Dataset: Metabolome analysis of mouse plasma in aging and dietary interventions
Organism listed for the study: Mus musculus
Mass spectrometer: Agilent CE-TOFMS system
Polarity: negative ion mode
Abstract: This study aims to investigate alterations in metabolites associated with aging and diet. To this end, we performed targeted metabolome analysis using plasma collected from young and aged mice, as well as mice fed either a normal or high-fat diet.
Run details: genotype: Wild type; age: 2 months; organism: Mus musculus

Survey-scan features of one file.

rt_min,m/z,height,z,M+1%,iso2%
26.78,118.964,1.8e3,-,-,-
26.79,61.390,1.9e3,-,-,-
26.80,60.863,2.7e3,-,-,-
26.80,92.581,1.8e3,-,-,-
26.81,121.534,1.7e3,-,-,-
26.82,120.613,3.4e3,-,-,-
26.82,144.991,2.1e3,-,-,-
26.84,62.031,2.5e3,-,-,-
26.84,121.662,1.5e3,-,-,-
26.85,119.955,6.9e3,-,-,-
26.85,60.166,6.9e3,-,-,-
26.85,60.184,6.7e3,-,-,-
26.85,94.991,1.5e3,-,-,-
26.85,65.998,1.3e3,-,-,-
26.86,66.001,1.4e3,-,-,-
26.87,157.038,3.1e3,-,-,-
26.87,120.932,2.4e3,-,-,-
26.87,121.753,1.4e3,-,-,-
26.88,91.035,1.6e3,-,-,-
26.89,118.167,2.2e3,-,-,-
26.89,92.548,1.8e3,-,-,-
26.90,120.792,2.7e3,-,-,-
26.90,61.381,1.9e3,-,-,-
26.90,61.504,1.9e3,-,-,-
26.90,118.451,1.8e3,-,-,-
26.91,120.434,4.3e3,-,-,-
26.91,58.829,4.3e3,-,-,-
26.91,144.995,2.0e3,-,-,-
26.91,61.427,1.9e3,-,-,-
26.91,61.445,1.9e3,-,-,-
26.92,58.753,4.2e3,-,-,-
26.92,120.651,3.3e3,-,-,-
26.92,121.432,1.9e3,-,-,-
26.94,92.218,4.8e3,-,-,-
26.95,60.536,3.8e3,-,-,-
26.97,77.022,1.5e3,-,-,-
26.98,62.085,1.4e3,-,-,-
26.99,58.937,4.5e3,-,-,-
26.99,121.297,2.0e3,-,-,-
27.00,121.252,2.3e3,-,-,-
27.01,60.482,4.2e3,-,-,-
27.01,118.767,1.6e3,-,-,-
27.04,123.993,1.8e3,-,-,-
27.04,61.527,1.7e3,-,-,-
27.05,61.322,2.1e3,-,-,-
27.06,61.171,2.5e3,-,-,-
27.07,118.933,1.8e3,-,-,-
27.07,61.655,1.5e3,-,-,-
27.08,106.025,1.8e3,-,-,-
27.09,60.166,7.1e3,-,-,-
27.09,58.695,4.1e3,-,-,-
27.09,121.380,1.9e3,-,-,-
27.09,123.989,1.8e3,-,-,-
27.09,118.888,1.5e3,-,-,-
27.10,61.153,2.5e3,-,-,-
27.10,61.792,1.5e3,-,-,-
27.11,60.247,5.9e3,-,-,-
27.11,58.941,4.5e3,-,-,-
27.13,121.226,2.2e3,-,-,-
27.13,121.265,2.0e3,-,-,-
27.13,118.116,1.9e3,-,-,-
27.13,124.035,1.9e3,-,-,-
27.13,61.920,1.4e3,-,-,-
27.14,60.184,6.8e3,-,-,-
27.14,121.175,2.4e3,-,-,-
27.14,144.995,1.9e3,-,-,-
27.14,121.739,1.6e3,-,-,-
27.14,121.791,1.5e3,-,-,-
27.14,106.021,1.4e3,-,-,-
27.16,60.459,4.1e3,-,-,-
27.16,60.963,2.6e3,-,-,-
27.16,194.988,2.3e3,-,-,-
27.17,59.949,7.5e3,-,-,-
27.17,92.196,4.7e3,-,-,-
27.17,61.719,1.4e3,-,-,-
27.18,58.758,4.1e3,-,-,-
27.18,61.582,1.7e3,-,-,-
27.19,60.763,3.0e3,-,-,-
27.19,92.542,1.9e3,-,-,-
27.19,94.991,1.7e3,-,-,-
27.20,120.172,7.3e3,-,-,-
27.20,58.802,4.2e3,-,-,-
27.20,194.983,2.3e3,-,-,-
27.21,117.958,1.5e3,-,-,-
27.23,65.998,1.4e3,-,-,-
27.24,120.842,2.6e3,-,-,-
27.25,120.958,2.4e3,-,-,-
27.25,144.990,2.1e3,-,-,-
27.26,92.223,4.3e3,-,-,-
27.26,92.593,1.7e3,-,-,-
27.26,66.002,1.3e3,-,-,-
27.27,60.640,3.5e3,-,-,-
27.27,121.284,2.2e3,-,-,-
27.27,121.470,1.8e3,-,-,-
27.28,60.292,5.6e3,-,-,-
27.28,61.139,2.5e3,-,-,-
27.29,60.184,6.7e3,-,-,-
27.29,61.408,1.9e3,-,-,-
27.30,120.408,4.4e3,-,-,-
27.30,60.699,3.1e3,-,-,-
27.30,92.425,2.8e3,-,-,-
27.31,106.021,1.8e3,-,-,-
27.33,77.023,1.7e3,-,-,-
27.34,194.988,2.3e3,-,-,-
27.35,119.898,7.4e3,-,-,-
27.35,120.830,2.7e3,-,-,-
27.35,60.908,2.6e3,-,-,-
27.35,61.162,2.5e3,-,-,-
27.35,118.609,1.9e3,-,-,-
27.35,61.500,1.8e3,-,-,-
27.35,61.545,1.7e3,-,-,-
27.36,58.847,4.2e3,-,-,-
27.36,118.236,2.0e3,-,-,-
27.36,118.451,1.8e3,-,-,-
27.37,120.779,2.8e3,-,-,-
27.38,92.245,4.4e3,-,-,-
27.38,682.023,1.6e3,-,-,-
27.38,61.943,1.4e3,-,-,-
27.39,121.175,2.3e3,-,-,-
27.39,144.995,2.0e3,-,-,-
27.40,60.166,6.9e3,-,-,-
27.40,178.067,1.5e3,-,-,-
27.41,118.793,1.6e3,-,-,-
27.41,89.024,1.4e3,-,-,-
27.44,120.172,7.4e3,-,-,-
27.44,120.785,2.9e3,-,-,-
27.45,60.464,4.2e3,-,-,-
27.45,61.135,2.5e3,-,-,-
27.45,94.995,1.4e3,-,-,-
27.46,118.350,1.9e3,-,-,-
27.46,94.992,1.5e3,-,-,-
27.46,61.837,1.4e3,-,-,-
27.47,118.488,2.0e3,-,-,-
27.48,60.116,8.6e3,-,-,-
27.48,120.268,5.3e3,-,-,-
27.48,123.993,1.8e3,-,-,-
27.49,120.990,2.4e3,-,-,-
27.50,144.990,2.4e3,-,-,-
27.52,118.311,1.9e3,-,-,-
27.53,61.090,3.0e3,-,-,-
27.54,58.633,3.7e3,-,-,-
27.54,92.313,3.5e3,-,-,-
27.54,92.402,2.8e3,-,-,-
27.54,61.153,2.6e3,-,-,-
27.54,124.034,1.7e3,-,-,-
27.54,66.001,1.6e3,-,-,-
27.56,134.043,3.1e3,-,-,-
27.56,61.828,1.7e3,-,-,-
27.57,94.996,1.5e3,-,-,-
27.58,194.989,2.7e3,-,-,-
27.58,61.217,2.3e3,-,-,-
27.59,60.640,3.5e3,-,-,-
27.60,118.806,1.6e3,-,-,-
27.62,60.247,5.9e3,-,-,-
27.63,118.413,1.8e3,-,-,-
27.63,118.564,1.7e3,-,-,-
27.65,60.767,2.9e3,-,-,-
27.65,60.899,2.6e3,-,-,-
27.66,59.918,7.6e3,-,-,-
27.66,121.444,1.8e3,-,-,-
27.66,123.989,1.7e3,-,-,-
27.66,61.700,1.5e3,-,-,-
27.68,58.967,4.3e3,-,-,-
27.68,121.470,1.8e3,-,-,-
27.68,94.992,1.5e3,-,-,-
27.68,121.701,1.5e3,-,-,-
27.69,61.280,2.2e3,-,-,-
27.70,61.089,3.1e3,-,-,-
27.70,61.957,1.4e3,-,-,-
27.72,60.148,7.2e3,-,-,-
27.72,92.313,3.4e3,-,-,-
27.72,92.526,2.0e3,-,-,-
27.72,118.236,2.0e3,-,-,-
27.72,106.021,1.6e3,-,-,-
27.73,60.184,6.7e3,-,-,-
27.73,58.598,3.6e3,-,-,-
27.73,92.335,3.5e3,-,-,-
27.73,61.929,1.5e3,-,-,-
27.74,60.432,4.4e3,-,-,-
27.74,91.035,1.9e3,-,-,-
27.74,118.261,1.9e3,-,-,-
27.75,120.740,2.9e3,-,-,-
27.75,61.135,2.7e3,-,-,-
27.75,61.463,1.9e3,-,-,-
27.75,118.926,1.6e3,-,-,-
27.76,60.310,5.1e3,-,-,-
27.76,58.544,3.0e3,-,-,-
27.76,60.795,3.0e3,-,-,-
27.76,61.427,1.9e3,-,-,-
27.76,118.577,1.7e3,-,-,-
27.77,60.618,3.5e3,-,-,-
27.77,60.899,2.6e3,-,-,-
27.78,61.883,1.6e3,-,-,-
27.79,118.818,1.6e3,-,-,-
27.80,123.993,1.7e3,-,-,-
27.80,121.765,1.4e3,-,-,-
27.82,118.862,1.6e3,-,-,-
27.83,60.419,4.3e3,-,-,-
27.83,118.286,1.9e3,-,-,-
27.85,92.190,5.8e3,-,-,-
27.85,58.502,2.4e3,-,-,-
27.85,121.284,2.0e3,-,-,-
27.86,120.574,3.5e3,-,-,-
27.86,121.213,2.3e3,-,-,-
27.87,60.188,6.7e3,-,-,-
27.87,62.023,2.4e3,-,-,-
27.87,120.964,2.4e3,-,-,-
27.87,106.021,1.6e3,-,-,-
27.88,61.162,2.4e3,-,-,-
27.89,61.481,1.9e3,-,-,-
27.90,121.246,2.2e3,-,-,-
27.94,92.587,1.7e3,-,-,-
27.96,60.699,3.2e3,-,-,-
